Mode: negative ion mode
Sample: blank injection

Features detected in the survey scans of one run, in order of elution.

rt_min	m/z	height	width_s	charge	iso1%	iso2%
4.09	149.987	3.8e5	101	-	-	-
4.09	137.011	2.8e5	14	-	-	-
4.15	180.006	2.1e5	67	-	-	-
4.15	136.008	1.9e5	73	-	-	-
4.25	396.024	1.9e5	31	-	-	-
4.32	124.993	5.1e5	63	-	-	-
4.32	83.024	4.3e5	18	-	-	-
4.32	149.987	3.6e5	34	-	-	-
4.32	150.001	3.1e5	42	-	-	-
4.32	208.016	3.0e5	97	-	-	-
4.32	137.011	2.7e5	8	-	-	-
4.32	194.019	2.4e5	34	-	-	-
4.32	150.029	1.9e5	89	-	-	-
4.35	222.041	5.9e5	13	-	-	-
4.39	181.027	2.1e5	47	-	-	-
4.42	160.510	2.6e5	18	-	-	-
4.45	206.029	1.8e5	333	-	-	-
4.48	106.040	1.1e6	12	-	-	-
4.48	194.019	2.2e5	20	-	-	-
4.51	125.003	4.0e5	22	-	-	-
4.55	132.055	3.0e5	29	-	-	-
4.55	137.011	2.4e5	20	-	-	-
4.58	143.008	2.3e5	14	-	-	-
4.65	118.003	1.1e7	129	-	-	-
4.65	149.987	3.3e5	67	-	-	-
4.65	191.019	2.1e5	67	-	-	-
4.65	136.008	1.8e5	46	-	-	-
4.68	160.510	2.8e5	38	-	-	-
4.78	125.003	3.7e5	16	-	-	-
4.84	124.994	3.6e5	44	-	-	-
4.84	208.015	2.7e5	113	-	-	-
4.88	166.053	7.2e6	113	-	-	-
4.88	248.972	1.1e6	52	-	-	-
4.91	151.997	3.1e5	40	-	-	-
4.94	181.027	2.0e5	36	-	-	-
5.01	194.018	3.2e5	145	-	-	-
5.01	137.011	2.8e5	24	-	-	-
5.14	136.008	1.9e5	36	-	-	-
5.18	137.011	2.3e5	38	-	-	-
5.24	181.014	3.5e6	280	-	-	-
5.24	136.009	1.7e5	16	-	-	-
5.38	106.040	7.6e5	12	-	-	-
5.38	83.024	2.9e5	18	-	-	-
5.38	132.055	2.3e5	20	-	-	-
5.38	107.035	2.2e5	14	-	-	-
5.38	194.019	2.1e5	24	-	-	-
5.38	134.034	1.7e5	22	-	-	-
5.51	140.070	1.9e5	179	-	-	-
5.58	150.001	2.9e5	38	-	-	-
5.61	136.998	3.5e6	144	-	-	-
5.61	222.041	5.9e5	12	-	-	-
5.67	125.003	3.1e5	51	-	-	-
5.74	149.988	3.3e5	28	-	-	-
5.77	208.016	2.3e5	109	-	-	-
5.87	164.009	1.4e7	14	-	-	-
5.87	109.003	3.4e6	108	-	-	-
5.90	100.002	2.6e6	8	-	-	-
5.90	220.010	1.8e5	59	-	-	-
5.94	137.011	3.1e5	18	-	-	-
6.00	222.041	4.2e5	16	-	-	-
6.03	136.008	1.9e5	38	-	-	-
6.07	164.009	1.3e7	32	-	-	-
6.07	180.007	2.0e5	85	-	-	-
6.10	137.011	2.8e5	16	-	-	-
6.13	166.053	5.6e6	38	-	-	-
6.13	100.002	2.7e6	160	-	-	-
6.17	149.999	3.7e5	164	-	-	-
6.17	182.017	3.3e5	209	-	-	-
6.17	125.003	3.1e5	36	-	-	-
6.20	206.045	2.2e5	209	-	-	-
6.20	107.035	1.9e5	16	-	-	-
6.27	199.096	1.8e5	16	-	-	-
6.30	168.003	3.3e5	176	-	-	-
6.33	106.040	7.1e5	18	-	-	-
6.33	83.024	4.6e5	8	-	-	-
6.37	222.041	5.5e5	8	-	-	-
6.40	124.993	2.6e5	22	-	-	-
6.40	208.015	2.0e5	70	-	-	-
6.50	129.018	1.9e5	14	-	-	-
6.56	94.979	2.9e6	30	-	-	-
6.60	243.999	1.8e5	66	-	-	-
6.67	137.011	2.5e5	28	-	-	-
6.67	150.001	1.8e5	14	-	-	-
6.73	106.040	6.5e5	8	-	-	-
6.73	132.055	2.5e5	12	-	-	-
6.73	107.035	1.8e5	10	-	-	-
6.77	179.020	8.1e6	96	-	-	-
6.77	118.003	7.8e6	75	-	-	-
6.83	166.053	5.1e6	16	-	-	-
6.83	137.011	2.5e5	14	-	-	-
6.93	199.025	4.2e5	310	-	-	-
6.96	125.003	2.4e5	34	-	-	-
7.00	94.979	2.9e6	12	-	-	-
7.00	124.993	2.1e5	60	-	-	-
7.03	84.008	1.6e6	326	-	-	-
7.13	208.015	1.9e5	70	-	-	-
7.23	346.042	1.2e6	557	-	-	-
7.27	172.956	4.4e5	100	-	-	-
7.40	94.979	2.7e6	18	-	-	-
7.40	125.003	2.2e5	40	-	-	-
7.44	137.011	2.2e5	10	-	-	-
7.57	109.003	2.5e6	18	-	-	-
7.57	106.040	5.9e5	12	-	-	-
7.57	83.024	3.5e5	10	-	-	-
7.67	347.046	1.9e5	34	-	-	-
7.70	149.987	2.1e5	86	-	-	-
7.77	166.053	3.6e6	26	-	-	-
7.81	94.979	2.4e6	10	-	-	-
7.81	150.000	2.3e5	173	-	-	-
7.81	125.003	2.1e5	152	-	-	-
7.81	136.019	1.8e5	149	-	-	-
7.88	124.993	1.9e5	42	-	-	-
7.91	136.998	2.8e6	20	-	-	-
7.91	204.988	2.2e5	110	-	-	-
7.91	208.016	1.8e5	72	-	-	-
7.94	118.003	6.8e6	8	-	-	-
8.00	137.011	2.2e5	11	-	-	-
8.04	89.023	2.5e6	290	-	-	-
8.06	94.979	2.7e6	26	-	-	-
8.06	267.026	2.6e5	308	-	-	-
8.10	118.003	6.6e6	14	-	-	-
8.13	194.018	2.1e5	70	-	-	-
8.17	106.040	6.0e5	14	-	-	-
8.20	166.053	3.3e6	14	-	-	-
8.23	124.993	1.8e5	52	-	-	-
8.40	136.998	2.8e6	287	-	-	-
8.40	94.979	2.6e6	18	-	-	-
8.40	86.023	1.3e6	10	-	-	-
8.40	106.040	4.6e5	12	-	-	-
8.43	166.053	3.1e6	88	-	-	-
8.43	109.003	2.1e6	86	-	-	-
8.47	179.020	7.4e6	46	-	-	-
8.47	118.003	6.3e6	173	-	-	-
8.47	194.019	2.0e5	102	-	-	-
8.57	124.993	1.7e5	58	-	-	-
8.60	222.041	2.5e5	16	-	-	-
8.83	117.018	1.5e6	22	-	-	-
8.93	94.979	2.6e6	44	-	-	-
8.93	84.008	1.6e6	78	-	-	-
8.93	137.011	2.2e5	56	-	-	-
8.97	100.002	2.1e6	38	-	-	-
9.00	149.987	1.7e5	80	-	-	-
9.14	179.020	6.4e6	8	-	-	-
9.20	106.039	2.5e5	14	-	-	-
9.20	137.011	2.3e5	174	-	-	-
9.37	94.979	2.4e6	26	-	-	-
9.37	101.059	1.5e6	88	-	-	-
9.54	84.008	1.5e6	61	-	-	-
9.57	86.023	1.3e6	30	-	-	-
9.74	204.999	3.0e6	32	1	9	-
9.77	177.988	1.8e5	38	-	-	-
9.84	166.053	2.5e6	12	-	-	-
9.84	109.003	1.9e6	286	-	-	-
9.94	94.979	2.4e6	26	-	-	-
9.97	86.023	1.4e6	24	-	-	-
10.01	100.002	2.0e6	47	-	-	-
10.01	106.040	4.5e5	14	-	-	-
10.14	100.002	1.9e6	130	-	-	-
10.21	166.053	2.5e6	67	-	-	-
10.41	84.008	1.6e6	38	1	3	-
10.41	150.000	1.9e5	81	-	-	-
10.45	86.023	1.3e6	128	-	-	-
10.58	96.959	9.0e5	31	-	-	-
10.68	101.059	1.6e6	91	-	-	-
10.71	222.041	3.1e5	15	-	-	-
10.75	88.987	5.6e5	28	-	-	-
10.78	106.040	8.6e5	8	-	-	-
10.85	84.008	1.4e6	14	-	-	-
10.85	206.002	1.8e5	90	-	-	-
10.95	204.999	2.1e6	140	-	-	-
10.99	164.009	4.8e6	215	-	-	-
10.99	94.979	2.1e6	8	-	-	-
11.30	118.003	4.9e6	12	-	-	-
11.30	84.008	1.7e6	31	-	-	-
11.30	106.040	5.5e5	14	-	-	-
11.40	94.979	2.2e6	12	-	-	-
11.46	106.040	7.1e5	10	-	-	-
11.57	101.059	1.6e6	20	-	-	-
11.97	101.059	1.7e6	26	-	-	-
12.04	84.008	1.5e6	29	-	-	-
12.31	118.003	4.1e6	22	-	-	-
12.38	89.023	1.7e6	71	-	-	-
12.42	86.023	1.2e6	87	-	-	-
12.42	106.040	4.8e5	12	-	-	-
12.48	94.979	2.2e6	12	-	-	-
12.48	133.003	5.3e5	103	-	-	-
12.61	84.008	1.4e6	22	-	-	-
12.61	222.041	3.8e5	8	-	-	-
12.64	203.020	8.1e6	101	1	9	-
12.64	176.009	6.5e6	99	1	7	-
12.64	116.927	4.6e5	55	-	-	-
12.64	235.939	2.8e5	45	-	-	-
12.75	184.936	3.0e5	373	-	-	-
12.85	118.003	3.9e6	18	-	-	-
12.88	84.008	1.4e6	14	-	-	-
12.98	143.106	1.5e6	119	-	-	-
13.09	179.020	6.7e6	347	-	-	-
13.09	118.003	4.3e6	65	-	-	-
13.09	84.008	1.5e6	16	1	4	-
13.12	94.979	2.2e6	40	-	-	-
